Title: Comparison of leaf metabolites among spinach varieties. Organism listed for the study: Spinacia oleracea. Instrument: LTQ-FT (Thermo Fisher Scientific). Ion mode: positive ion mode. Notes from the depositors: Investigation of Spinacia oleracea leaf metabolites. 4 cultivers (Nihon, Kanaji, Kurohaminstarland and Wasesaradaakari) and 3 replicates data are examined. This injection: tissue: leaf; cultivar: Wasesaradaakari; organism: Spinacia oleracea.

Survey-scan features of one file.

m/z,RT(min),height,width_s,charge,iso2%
266.232,49.27,1.3e4,11,-,-
778.537,49.27,8.5e3,9,-,-
1122.643,49.27,8.0e3,45,-,-
1254.536,49.27,7.4e3,96,-,-
369.255,49.27,6.6e3,20,-,-
740.528,49.27,5.7e3,33,-,-
1139.691,49.27,4.5e3,13,-,-
235.177,49.30,1.5e4,38,-,-
780.572,49.30,4.0e3,9,-,-
235.179,49.34,2.8e4,88,-,-
1495.702,49.34,9.2e3,26,-,-
391.279,49.34,6.5e3,19,-,-
714.567,49.34,6.3e3,11,-,-
872.559,49.34,5.5e3,11,-,-
617.420,49.37,2.0e4,28,-,-
376.031,49.40,2.1e4,15,1,-
188.019,49.40,8.8e3,11,-,-
189.018,49.40,6.3e3,35,-,-
540.956,49.40,4.6e3,19,-,-
618.423,49.46,8.3e3,20,-,-
1139.587,49.46,5.2e3,28,-,-
236.184,49.49,3.6e4,18,-,-
599.410,49.49,2.6e4,44,1,-
235.182,49.49,1.6e4,7,-,-
872.537,49.49,4.2e3,9,-,-
589.244,49.52,5.8e3,26,-,-
553.596,49.55,8.2e3,13,-,-
644.592,49.55,7.8e3,33,-,-
782.507,49.55,7.2e3,26,-,-
800.508,49.55,4.9e3,17,-,-
188.017,49.55,2.9e3,18,-,-
189.018,49.58,6.6e3,28,-,-
757.575,49.58,4.8e3,20,-,-
249.206,49.61,7.0e3,41,-,-
540.935,49.61,4.9e3,18,-,-
1102.729,49.61,4.8e3,17,-,-
304.637,49.61,4.5e3,24,-,-
718.597,49.61,3.2e3,11,-,-
615.404,49.64,4.2e4,27,1,-
1100.712,49.64,2.5e4,113,-,-
